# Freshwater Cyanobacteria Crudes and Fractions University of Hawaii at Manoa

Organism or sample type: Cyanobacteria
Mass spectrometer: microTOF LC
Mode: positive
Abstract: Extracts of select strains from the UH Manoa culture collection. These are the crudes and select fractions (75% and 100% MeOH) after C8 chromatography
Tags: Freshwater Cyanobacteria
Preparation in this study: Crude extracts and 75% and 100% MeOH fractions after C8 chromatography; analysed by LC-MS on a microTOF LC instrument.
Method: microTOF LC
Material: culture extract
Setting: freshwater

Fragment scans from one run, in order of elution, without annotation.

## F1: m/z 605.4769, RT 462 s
tall: 309.2419; 337.2686; 587.4664; 603.4380
medium: 223.2074; 245.2292; 313.2690; 325.2357; 338.2728; 407.2964; 545.4133; 588.4565; 589.4694; 602.4247

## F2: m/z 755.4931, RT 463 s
tall: 755.4921
medium: 711.4653
short: 245.0658; 313.2761; 403.3070; 651.4382; 652.4441; 695.4668; 712.4698; 713.4708; 751.4630; 752.4646; 753.4493

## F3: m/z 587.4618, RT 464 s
tall: 334.2353; 352.2552; 585.4084
medium: 251.0800; 252.2318; 277.1396; 313.2762; 335.2418; 336.2290; 353.2509; 475.3230; 568.4391; 571.4249; 584.4410

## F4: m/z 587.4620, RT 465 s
tall: 585.2872
medium: 313.2775; 334.2357; 352.2498; 568.4358
short: 235.2117; 335.2512; 336.2465; 346.2298; 404.2454; 449.3427; 529.3750; 558.0076; 569.4289

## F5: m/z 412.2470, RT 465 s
tall: 343.1741; 353.2017
medium: 263.1228; 275.1481; 325.1675; 371.2140; 372.2126; 378.3422
short: 196.1313; 213.0871; 243.2070; 251.1227; 282.9425; 337.2770

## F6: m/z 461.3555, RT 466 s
tall: 459.3439; 461.3599
medium: 373.3481; 443.3463
short: 302.2172; 347.2893; 361.2587; 375.2477; 399.3485; 401.2946; 427.3985; 442.4064; 444.3436; 459.1304

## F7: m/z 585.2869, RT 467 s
tall: 585.2898
medium: 352.2574
short: 252.2331; 302.8159; 334.2431; 426.7530; 525.2612; 526.2652; 528.3547; 529.4252; 568.4421; 569.4118; 582.4231; 583.3869

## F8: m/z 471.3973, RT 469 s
tall: 375.3260; 376.3279; 391.3571; 417.3700
medium: 329.3232; 357.3140; 367.3551; 371.3696; 373.3490; 389.3777; 392.3586; 393.3649; 399.3567; 418.3704

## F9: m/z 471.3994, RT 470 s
tall: 375.3264; 391.3580; 417.3684
medium: 347.3403; 357.3168; 368.3591; 371.3647; 373.3465; 374.3536; 376.3325; 389.3755; 392.3658; 393.3629; 418.3774

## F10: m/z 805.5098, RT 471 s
tall: 805.5076
medium: 313.2740
short: 314.2786; 325.2409; 435.3428; 467.3765; 468.3726; 497.3053; 509.2726; 510.2725; 537.3023; 563.4669; 631.4833; 803.4911

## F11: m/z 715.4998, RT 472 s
tall: 373.3434; 374.3458; 376.3638; 391.3641; 415.3911; 433.3976
medium: 313.2681; 355.3373; 356.2155; 357.3516; 390.3785; 407.3838; 435.3516; 712.4342

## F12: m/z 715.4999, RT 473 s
tall: 319.3073; 345.3539; 373.3458; 391.3730; 433.4078; 713.5048
medium: 355.3305; 356.3328; 356.7253; 374.3438; 392.3635; 415.3928; 550.7713; 712.4374

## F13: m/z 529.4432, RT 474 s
tall: 275.1481; 355.3420; 373.3438; 384.3497; 391.3580; 527.3740
medium: 225.1257; 268.0990; 271.0818; 321.0981; 339.1996; 433.4059; 442.3843; 464.4073

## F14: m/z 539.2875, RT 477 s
tall: 239.2393; 313.2744; 537.4220
medium: 209.0955; 215.1859; 274.1129; 299.0451; 332.2851; 406.3419; 434.3595; 474.4241; 500.3256; 532.8625; 536.4130

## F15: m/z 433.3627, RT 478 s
tall: 433.3616
medium: 375.3207; 376.3283; 431.3482
short: 327.1690; 333.2764; 430.3536

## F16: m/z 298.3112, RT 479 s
tall: 298.3108
short: 169.0854; 225.1639; 226.2269; 228.2352; 242.2734; 257.2510; 258.2629; 259.7525; 264.1267; 273.1323; 275.2603; 276.2595; 279.1701

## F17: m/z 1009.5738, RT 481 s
tall: 1009.5732
short: 313.2715; 314.2698; 496.2828; 501.3927; 509.3429; 510.3409; 521.3795; 523.4055; 709.4772; 807.4927; 849.6128; 1006.6153; 1007.6287

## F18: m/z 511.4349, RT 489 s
tall: 373.3468; 391.3585; 415.3956; 508.4027
medium: 221.1930; 245.0695; 317.2943; 345.3586; 355.3540; 366.3365; 389.3843; 392.3579; 417.4026; 507.3775

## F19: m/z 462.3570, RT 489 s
tall: 319.2249; 418.3347; 445.3534; 459.3561; 460.3708; 462.3613
medium: 205.1326; 227.0618; 375.3266; 389.3266; 405.3494; 419.3429; 443.1844; 446.3750

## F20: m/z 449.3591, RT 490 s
tall: 449.3591
short: 206.1564; 211.1098; 224.7433; 265.2156; 285.0587; 313.2762; 347.2960; 382.2444; 389.3275; 405.3427; 433.3669; 446.3780; 447.3672

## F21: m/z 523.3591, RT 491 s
tall: 523.3586
short: 211.0950; 267.1286; 310.2036; 313.2732; 314.2811; 361.2725; 375.3342; 462.3976; 463.3600; 464.4443; 519.4293; 520.4042; 521.3411

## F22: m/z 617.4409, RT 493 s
tall: 617.4421
medium: 615.4391
short: 269.9372; 331.9649; 347.2208; 393.9815; 413.9763; 456.0007; 475.9900; 477.9894; 489.3885; 540.0029; 557.4296; 558.0246

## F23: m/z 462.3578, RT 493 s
tall: 168.0705; 419.3508; 445.3667; 460.3658; 462.3636
medium: 140.0796; 234.1668; 277.2999; 337.2419; 353.2342; 359.3064; 389.3309; 418.3314; 459.3711

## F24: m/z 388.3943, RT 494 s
tall: 296.3300; 388.3929
short: 297.3358

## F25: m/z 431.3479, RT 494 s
tall: 431.3510
short: 233.2216; 266.2235; 298.0978; 302.2504; 348.0737; 364.4235; 375.3066; 392.3258; 398.2996; 414.3347; 416.3613; 428.3383; 429.3235

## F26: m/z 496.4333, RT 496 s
tall: 313.2755; 478.4223
medium: 314.2803; 391.3577; 452.4065; 479.4251
short: 241.1436; 383.3544; 408.3897; 436.3778; 453.4077; 461.3293; 462.4193; 493.3782

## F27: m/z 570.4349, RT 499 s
tall: 240.1602
medium: 241.1650; 314.1980; 552.4229
short: 212.1656; 258.1716; 313.2720; 332.2068; 553.4268

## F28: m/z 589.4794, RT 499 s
tall: 313.2728; 334.2472; 587.4396
medium: 280.1534; 333.2399; 337.2755; 353.2552; 375.2950; 475.3746; 529.4115; 530.4178; 575.4155; 585.4450; 586.4310

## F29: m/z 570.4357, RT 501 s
tall: 240.1602
medium: 313.2744; 552.4200; 570.4320
short: 153.0901; 212.1657; 241.1653; 258.1696; 314.1978; 315.2033; 332.2060; 550.4000; 553.4256; 567.4631

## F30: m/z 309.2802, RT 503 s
tall: 280.1935; 292.2715; 306.1639
medium: 196.1224; 252.9959; 269.3006

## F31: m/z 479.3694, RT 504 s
tall: 477.3791
medium: 195.0971; 221.1550; 230.0589; 257.2518; 310.3047; 334.2051; 353.3262; 391.3333; 419.6586; 443.3813; 460.3773; 475.4001; 476.3913

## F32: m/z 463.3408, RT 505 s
tall: 463.3393
short: 337.2335; 338.2395; 351.2131; 352.2188

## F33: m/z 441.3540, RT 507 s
tall: 441.3535
short: 255.9448; 269.2378; 276.1747; 279.2021; 326.3163; 329.3287; 335.3276; 336.3323; 338.0852; 375.3589; 391.3459; 403.2254; 438.3982

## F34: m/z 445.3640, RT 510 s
tall: 445.3625
short: 162.1297; 175.1143; 293.0567; 295.2213; 314.1568; 385.2939; 386.3306; 389.3309; 411.2393; 425.3613; 431.7717; 442.3584; 443.3351

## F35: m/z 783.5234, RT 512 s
tall: 783.5220
medium: 313.2747; 603.4608; 723.4974
short: 291.2005; 365.2285; 604.4609; 619.4702; 679.4758; 680.4775; 724.5031; 739.5021; 740.5004; 781.5196

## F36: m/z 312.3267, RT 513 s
tall: 312.3283
medium: 256.2666
short: 210.1292; 235.1237; 238.0356; 242.1444; 253.1075; 257.2314; 267.1604; 298.2520; 309.1155; 310.3068; 310.7990

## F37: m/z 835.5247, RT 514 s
tall: 313.2737; 591.4974
medium: 251.2389; 279.2357; 314.2797; 353.2662; 592.4971
short: 239.2394; 261.2231; 354.2704; 395.3767; 465.3604; 539.2844; 593.5076

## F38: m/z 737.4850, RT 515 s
tall: 737.4831
short: 251.2045; 279.1216; 313.2733; 349.2402; 465.3556; 497.2997; 562.4783; 563.4634; 564.4661; 677.4642; 733.5507; 734.5199; 735.5209

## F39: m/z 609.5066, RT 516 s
tall: 313.2735
medium: 353.2754; 546.4517; 589.4533; 591.4948; 606.4800; 607.4712
short: 278.2315; 279.2238; 418.3929; 433.3590; 467.3749; 512.4266; 547.4701

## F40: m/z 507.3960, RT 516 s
tall: 492.4445; 504.3998; 505.4075
medium: 313.2733; 416.3925; 447.3781; 450.3997; 463.3706; 466.4206; 485.3807; 486.3984; 487.4218; 503.4067
short: 493.4388

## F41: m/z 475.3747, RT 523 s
tall: 475.3738
medium: 473.3924
short: 283.1140; 331.1473; 377.8453; 407.8724; 413.3621; 415.3414; 417.3543; 428.0708; 431.3562; 432.3475; 471.3737; 472.3382

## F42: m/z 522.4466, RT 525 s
tall: 504.4393
medium: 389.3777; 434.3991; 478.4288; 505.4426
short: 371.3681; 390.3808; 417.3658; 435.3988; 462.4022; 479.4243; 506.4427; 519.4083; 520.4205

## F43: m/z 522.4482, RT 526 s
tall: 504.4367
medium: 389.3759; 478.4226; 505.4443
short: 347.3312; 371.3623; 390.3831; 434.3994; 435.4055; 479.4283; 489.4382; 506.4415; 519.4035; 520.4001

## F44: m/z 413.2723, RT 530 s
tall: 301.1427
medium: 302.1482; 411.3448
short: 278.1911; 286.1467; 310.2597; 319.1591; 354.2014; 355.2765; 371.1961; 404.8013

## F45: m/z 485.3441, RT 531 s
tall: 268.2973; 483.3773
medium: 188.0831; 237.1317; 264.2757; 278.2549; 385.3164; 386.0425; 387.3210; 406.3547; 415.1136; 428.3874; 478.3017; 482.3826

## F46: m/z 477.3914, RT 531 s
tall: 475.4071; 477.3921
medium: 417.3595; 473.3889; 474.4038
short: 180.1350; 249.0672; 360.3220; 393.2777; 418.3668; 433.3582; 458.4099; 459.3816; 460.4184

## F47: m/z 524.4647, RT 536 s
tall: 506.4535
medium: 464.4089; 480.4398; 507.4601
short: 391.3932; 419.3872; 436.4141; 465.4130; 481.4445; 482.4499; 508.4587; 522.4266

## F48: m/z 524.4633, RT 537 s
tall: 506.4522
medium: 419.3905; 464.4084; 480.4333; 507.4556
short: 366.3301; 373.3763; 391.3960; 420.3887; 436.4281; 437.4023; 481.4428; 487.4507; 503.4387

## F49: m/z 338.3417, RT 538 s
tall: 338.3454
medium: 219.2160; 226.2173; 247.2397; 254.2547; 256.2681; 257.2313; 271.2813; 281.2829; 296.3285; 303.2989; 304.3263; 305.0941; 336.3215

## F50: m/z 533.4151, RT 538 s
tall: 533.4155
medium: 531.4283
short: 417.3710; 471.3842; 473.3985; 474.3955; 475.4030; 503.3529; 513.4293; 516.4554; 517.4950; 518.4559; 529.4138; 530.4230

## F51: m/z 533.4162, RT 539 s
tall: 533.4151
medium: 473.3952; 531.4305
short: 276.1903; 278.1465; 386.3306; 418.3277; 472.3977; 474.3960; 475.2813; 496.4122; 517.4217; 529.4193; 530.4153

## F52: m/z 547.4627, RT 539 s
tall: 545.4437
medium: 487.4135
short: 235.1318; 267.1396; 316.1938; 333.2789; 445.3499; 459.3794; 488.4149; 497.6628; 504.4404; 531.4705; 543.4279; 544.4222

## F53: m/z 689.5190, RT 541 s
tall: 689.5182
short: 312.3247; 392.7343; 414.2698; 517.4316; 570.4214; 587.5051; 599.5135; 627.4771; 629.5068; 630.5097; 631.5191; 686.5201; 687.5189

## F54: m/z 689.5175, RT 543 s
tall: 689.5190
medium: 687.5118
short: 175.1425; 262.1414; 264.1164; 333.2735; 391.3585; 515.3627; 592.4933; 599.5275; 601.5110; 627.5104; 685.5336; 686.5117

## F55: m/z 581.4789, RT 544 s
tall: 313.2755; 563.4626
medium: 223.2030; 282.1816; 283.2642; 325.2363; 341.2945; 349.2933; 534.4342; 535.4541; 546.4810; 564.4709; 578.4559; 579.4288

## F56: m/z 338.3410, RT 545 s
tall: 338.3384
medium: 242.2481
short: 76.8947; 194.1012; 240.1449; 247.2396; 254.2039; 256.2610; 279.1062; 284.2951; 289.2281; 290.1937; 321.3135; 336.0956

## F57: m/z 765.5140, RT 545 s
tall: 765.5170
short: 247.2052; 275.2030; 291.1937; 293.2127; 313.2749; 314.2781; 349.2387; 367.2491; 497.3061; 498.3104; 509.2708; 587.4652; 588.4684

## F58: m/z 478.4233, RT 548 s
tall: 478.4249
medium: 363.3585; 373.3469; 391.3539; 392.3583; 475.3988
short: 255.2620; 289.2715; 345.3591; 349.3065; 355.3395; 434.3983; 449.3923; 476.4135

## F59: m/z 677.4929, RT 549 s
tall: 677.4930
short: 186.0865; 191.1081; 340.3578; 341.3642; 423.3429; 524.3525; 615.5021; 616.5027; 627.4402; 631.4544; 662.5477; 674.4985; 675.5068

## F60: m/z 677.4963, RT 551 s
tall: 677.4926
short: 170.0898; 243.9630; 251.1237; 284.2951; 340.3591; 365.2119; 419.3583; 489.4249; 535.3495; 614.5051; 615.5158; 674.5037; 675.5242
